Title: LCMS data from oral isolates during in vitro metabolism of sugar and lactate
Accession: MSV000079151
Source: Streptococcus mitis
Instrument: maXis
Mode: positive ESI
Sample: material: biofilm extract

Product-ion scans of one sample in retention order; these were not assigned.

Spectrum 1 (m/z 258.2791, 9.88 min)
**abundant** 258.2784
**less abundant** 157.0658
**low abundance** 127.8891 / 134.9429 / 197.1070 / 210.0197 / 212.0841 / 217.1572 / 242.9971 / 255.9981

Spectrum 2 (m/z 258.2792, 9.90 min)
**abundant** 258.2772
**low abundance** 107.0858 / 135.1164 / 159.0374 / 185.0126 / 214.9661 / 224.9599 / 234.9367 / 239.1303 / 240.2715

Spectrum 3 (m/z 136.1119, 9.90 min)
**abundant** 136.1098
**less abundant** 106.0687 / 120.0794 / 121.0883 / 122.0882 / 134.1027

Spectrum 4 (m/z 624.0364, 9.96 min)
**abundant** 622.0303
**less abundant** 540.0009
**low abundance** 331.9542 / 413.9736 / 455.9901 / 475.9919 / 477.9865 / 541.0134 / 558.0107 / 624.0312

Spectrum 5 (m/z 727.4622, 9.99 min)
**abundant** 727.4615
**less abundant** 173.0287 / 218.9235 / 234.0652 / 250.2260 / 313.1731 / 314.9966 / 345.7621 / 403.8170 / 658.7382

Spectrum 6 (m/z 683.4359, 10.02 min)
**abundant** 683.4324
**less abundant** 243.1367
**low abundance** 300.9466 / 312.1876 / 326.8040 / 391.1991 / 434.9376 / 542.7014 / 632.3690 / 667.3168

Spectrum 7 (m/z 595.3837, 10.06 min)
**abundant** 595.3812
**low abundance** 176.0550 / 185.0694 / 198.1898 / 314.9718 / 417.8180 / 458.7387 / 469.2460 / 509.2626 / 572.1797

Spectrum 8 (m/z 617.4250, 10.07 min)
**abundant** 227.9849 / 228.9837 / 292.9353 / 475.9864 / 540.0070 / 557.1617 / 558.0136 / 602.0302
**less abundant** 206.9707 / 393.9684

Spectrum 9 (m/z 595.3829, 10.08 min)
**abundant** 595.3811
**low abundance** 214.9134 / 243.1211 / 340.8684 / 465.5025 / 499.3712 / 509.2608 / 510.2758 / 530.4199 / 553.0051

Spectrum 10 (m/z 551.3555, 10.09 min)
**abundant** 551.3528
**low abundance** 155.0618 / 257.1105 / 282.9995 / 347.9153 / 420.0011 / 465.2451 / 483.9745 / 511.8476 / 549.3513

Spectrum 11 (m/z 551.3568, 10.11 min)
**abundant** 551.3542
**less abundant** 465.2437
**low abundance** 127.0330 / 134.9914 / 185.0666 / 231.1057 / 271.1429 / 305.1599 / 331.1862 / 362.3618

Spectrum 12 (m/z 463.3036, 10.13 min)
**abundant** 463.3012
**less abundant** 359.2580 / 377.1909
**low abundance** 155.9901 / 368.0247 / 375.9357 / 378.9555 / 391.8485 / 429.2901 / 430.4744

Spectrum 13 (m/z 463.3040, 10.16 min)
**abundant** 463.3009
**low abundance** 171.0576 / 202.9928 / 276.1114 / 306.9001 / 383.0344 / 400.0898 / 419.2794 / 432.3346 / 449.3410

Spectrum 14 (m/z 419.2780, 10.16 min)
**abundant** 419.2745
**less abundant** 135.0076 / 156.9485 / 166.9413 / 259.0608 / 378.2739
**low abundance** 195.9908 / 258.0015 / 350.8951 / 372.0062

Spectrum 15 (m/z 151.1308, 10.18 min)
**abundant** 135.1038
**less abundant** 134.0961 / 136.1068 / 151.1302
**low abundance** 107.0752 / 119.0751 / 120.0799 / 121.0864 / 122.0957 / 148.1101

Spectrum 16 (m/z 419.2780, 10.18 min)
**abundant** 419.2759
**less abundant** 127.0330 / 333.1631 / 407.1992
**low abundance** 171.0652 / 293.1249 / 304.0791 / 321.2117 / 352.3992 / 399.0198

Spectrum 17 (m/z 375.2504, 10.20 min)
**abundant** 375.2496
**low abundance** 243.0932 / 280.0843 / 290.9765 / 295.9850 / 300.9533 / 321.2902 / 323.8853 / 331.9581 / 333.8755

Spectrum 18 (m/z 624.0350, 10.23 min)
**abundant** 622.0278
**less abundant** 540.0058
**low abundance** 289.9427 / 331.9477 / 351.9565 / 393.9693 / 413.9799 / 455.9900 / 477.9908 / 558.0101

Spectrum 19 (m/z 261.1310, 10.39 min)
**abundant** 261.1304
**less abundant** 259.2811
**low abundance** 177.1606 / 181.9958 / 198.9808 / 203.1376 / 212.0261 / 217.9263 / 226.9104 / 241.2474

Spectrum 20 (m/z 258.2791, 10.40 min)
**abundant** 258.2793
**less abundant** 113.1354 / 183.0767 / 188.9477 / 199.9308 / 200.9057 / 202.1658 / 218.9176 / 232.9247
**low abundance** 219.0089

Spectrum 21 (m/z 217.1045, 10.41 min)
**abundant** 217.1031
**low abundance** 133.9668 / 151.9402 / 151.9771 / 174.1221 / 178.9319 / 185.1128 / 215.0799 / 215.1266 / 215.1996

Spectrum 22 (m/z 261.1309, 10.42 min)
**abundant** 261.1303
**less abundant** 259.2779
**low abundance** 101.9466 / 124.9288 / 176.9408 / 202.1205 / 203.1393 / 257.1074 / 259.0802

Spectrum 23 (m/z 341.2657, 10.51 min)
**abundant** 341.2666
**less abundant** 124.9422 / 130.8888 / 136.0086 / 205.9185 / 282.9262 / 286.1490
**low abundance** 127.0152 / 219.1091 / 231.1029

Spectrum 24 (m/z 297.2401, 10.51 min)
**abundant** 297.2391
**less abundant** 121.0992 / 135.1257 / 139.0122 / 158.9598 / 164.9470 / 247.2411 / 257.2480
**low abundance** 97.1044 / 195.1756

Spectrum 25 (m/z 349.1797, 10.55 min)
**abundant** 349.1797
**less abundant** 202.0979 / 288.9702 / 291.9381 / 293.1670 / 295.0784 / 304.0028 / 306.2626 / 308.9188 / 342.9662

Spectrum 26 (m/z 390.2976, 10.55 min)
**abundant** 390.2943
**less abundant** 220.9807 / 237.1045 / 263.9044 / 286.9001 / 298.9370 / 339.9139 / 340.0020 / 345.0888 / 372.2598

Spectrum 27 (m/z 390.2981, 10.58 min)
**abundant** 390.2971
**less abundant** 207.9223 / 243.0281 / 344.0728
**low abundance** 184.0690 / 213.0155 / 329.2514 / 330.2443 / 332.9344 / 338.8946

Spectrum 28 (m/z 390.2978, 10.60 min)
**abundant** 390.2961
**low abundance** 204.0576 / 211.9391 / 240.1327 / 244.9244 / 260.1544 / 323.9212 / 329.2321 / 343.1910 / 359.9941

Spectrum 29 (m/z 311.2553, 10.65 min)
**abundant** 311.2532
**less abundant** 204.0720 / 237.8868 / 267.9842 / 268.9560 / 287.0587 / 287.8449 / 294.8803 / 309.1280 / 309.2409

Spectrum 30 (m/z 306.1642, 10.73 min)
**abundant** 306.1616
**less abundant** 178.8947 / 203.1773 / 245.8879 / 259.0226 / 275.2393 / 287.2326 / 288.2401 / 304.1348 / 304.2355

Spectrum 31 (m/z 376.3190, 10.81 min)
**abundant** 376.3188
**less abundant** 315.1555
**low abundance** 124.0162 / 188.9149 / 198.8769 / 292.8230 / 296.9069 / 315.2403 / 351.9064 / 362.1196

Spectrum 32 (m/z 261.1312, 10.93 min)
**abundant** 261.1314
**less abundant** 259.2854
**low abundance** 123.0451 / 130.8864 / 133.0056 / 174.8898 / 188.1361 / 203.1446 / 222.1786 / 248.8458

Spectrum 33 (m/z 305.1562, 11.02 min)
**abundant** 305.1570
**less abundant** 159.1198 / 173.0941 / 177.1235 / 210.1091 / 215.1762 / 252.9787 / 257.2257 / 258.2383 / 285.0389

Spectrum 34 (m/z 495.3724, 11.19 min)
**abundant** 229.2188 / 267.1613 / 285.1737 / 303.1829 / 304.1863 / 371.8037 / 380.3047
**less abundant** 286.1738 / 371.2993 / 495.3736

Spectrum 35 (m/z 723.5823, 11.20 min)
**abundant** 267.1623 / 285.1737 / 303.1839 / 374.2994 / 495.3725 / 513.3788
**less abundant** 286.1803 / 304.1913 / 496.3790 / 514.3790

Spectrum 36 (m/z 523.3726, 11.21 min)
**abundant** 273.1790 / 523.3709
**less abundant** 274.1829
**low abundance** 109.0971 / 211.2060 / 250.1631 / 252.1936 / 269.2005 / 275.1887 / 371.2896

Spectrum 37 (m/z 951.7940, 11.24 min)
**abundant** 267.1632 / 285.1717 / 303.1826
**less abundant** 286.1814 / 304.1888 / 495.3748 / 496.3784 / 513.3793 / 514.3906 / 723.5858

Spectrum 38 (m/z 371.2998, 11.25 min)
**abundant** 104.9708 / 119.9737 / 131.9609 / 146.9792 / 195.0197 / 200.9874 / 229.2125 / 231.1117 / 247.1876 / 305.1416

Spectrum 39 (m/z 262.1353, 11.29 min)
**abundant** 203.1382 / 262.1338
**less abundant** 211.1228 / 222.1359 / 223.1961 / 245.1392

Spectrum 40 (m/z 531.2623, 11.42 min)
**abundant** 531.2585
**less abundant** 263.0467 / 487.2911
**low abundance** 107.0508 / 163.1079 / 229.0741 / 319.1050 / 419.3631 / 432.2326 / 488.2906

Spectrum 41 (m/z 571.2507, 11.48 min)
**abundant** 531.2585 / 532.2635 / 571.2471
**less abundant** 405.3140 / 462.4419 / 510.2884 / 527.9525 / 533.2644 / 561.2574 / 562.2638

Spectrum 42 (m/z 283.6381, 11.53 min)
**abundant** 103.0508 / 121.1056 / 128.1030 / 131.0868 / 177.1627 / 181.1027 / 195.1754 / 262.9255 / 265.2520 / 268.8741

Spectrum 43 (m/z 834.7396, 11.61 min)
**abundant** 184.0726 / 553.4559
**less abundant** 185.0762 / 304.2609 / 554.4559 / 555.4614 / 700.8154 / 733.7863 / 777.5994 / 831.6829

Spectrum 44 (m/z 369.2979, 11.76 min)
**abundant** 369.2968
**low abundance** 159.1103 / 192.9492 / 208.1176 / 274.9125 / 281.1713 / 290.9801 / 293.0206 / 339.2365 / 348.0010

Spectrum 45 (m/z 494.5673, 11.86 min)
**abundant** 494.5640
**less abundant** 220.9304 / 242.2778 / 261.0604 / 270.3186 / 319.1890 / 397.3321 / 469.2503
**low abundance** 141.9678 / 449.1135

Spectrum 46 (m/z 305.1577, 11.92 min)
**abundant** 305.1562
**less abundant** 202.8995 / 204.8774 / 287.1937 / 299.0267 / 300.9053
**low abundance** 183.1172 / 216.9228 / 285.0190 / 303.1847

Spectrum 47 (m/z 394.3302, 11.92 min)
**abundant** 394.3304
**less abundant** 200.9961 / 265.2707 / 336.2913 / 342.9112 / 351.2984 / 381.2726 / 381.8363 / 392.2787 / 392.7006

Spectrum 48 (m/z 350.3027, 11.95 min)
**abundant** 350.3020
**low abundance** 222.9139 / 223.1071 / 281.9044 / 293.2213 / 309.2128 / 309.8536 / 311.1968 / 318.9758 / 335.3027

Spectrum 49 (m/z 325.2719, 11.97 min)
**abundant** 325.2701
**low abundance** 145.0242 / 149.1370 / 156.0772 / 165.1565 / 177.1129 / 243.9691 / 267.2580 / 284.1425 / 287.3183

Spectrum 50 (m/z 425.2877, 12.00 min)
**abundant** 425.2885
**less abundant** 423.2790
**low abundance** 282.9027 / 331.2154 / 344.1985 / 345.2072 / 356.8970 / 361.2113 / 383.0037 / 386.8694

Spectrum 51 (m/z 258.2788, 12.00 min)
**abundant** 258.2779
**less abundant** 93.0679 / 113.1290 / 157.1233 / 175.1215 / 188.1498 / 199.1156 / 214.9866 / 233.1526 / 256.2625

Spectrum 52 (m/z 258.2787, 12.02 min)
**abundant** 258.2794
**less abundant** 113.1312 / 119.0860 / 203.9923 / 212.2030 / 214.1062 / 217.1514 / 228.8951 / 236.8779 / 242.1014

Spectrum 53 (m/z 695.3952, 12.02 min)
**abundant** 695.3925
**less abundant** 158.9572 / 192.9160 / 225.0108 / 244.9743 / 270.9846 / 380.9538 / 486.9437 / 579.2283 / 632.9598

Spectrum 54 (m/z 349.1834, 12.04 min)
**abundant** 349.1870
**less abundant** 173.0836 / 266.9165 / 278.8899 / 285.9133 / 311.1406 / 334.1448 / 335.1533
**low abundance** 184.0748 / 347.2105

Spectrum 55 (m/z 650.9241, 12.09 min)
**abundant** 650.9248
**less abundant** 226.9479 / 337.1089 / 371.7453 / 428.8986 / 442.9179 / 529.7465 / 614.9337 / 647.9633 / 648.6373

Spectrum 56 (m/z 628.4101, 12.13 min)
**abundant** 628.4120
**less abundant** 107.9669 / 135.0021 / 262.9222 / 290.1147 / 472.8958 / 550.1492 / 557.8596 / 606.7437 / 621.8177

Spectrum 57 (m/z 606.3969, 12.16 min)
**abundant** 606.3954
**less abundant** 154.9701 / 251.1838 / 390.1917 / 472.9001 / 528.3273
**low abundance** 269.9880 / 274.2099 / 333.9626 / 537.9960

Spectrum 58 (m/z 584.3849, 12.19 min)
**abundant** 584.3839
**less abundant** 185.0802 / 317.1830 / 342.9844 / 363.9357 / 401.1335 / 404.8051 / 446.9017 / 469.8668 / 514.9411

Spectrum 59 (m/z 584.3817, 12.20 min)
**abundant** 584.3796
**less abundant** 247.0188 / 581.9012 / 582.3839
**low abundance** 244.9711 / 252.8900 / 280.2575 / 552.3129 / 559.1816 / 582.3455

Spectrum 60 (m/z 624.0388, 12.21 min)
**abundant** 622.0292
**less abundant** 455.9876 / 477.9851 / 540.0063
**low abundance** 269.9362 / 290.9325 / 393.9670 / 457.9723 / 475.9894 / 558.0149
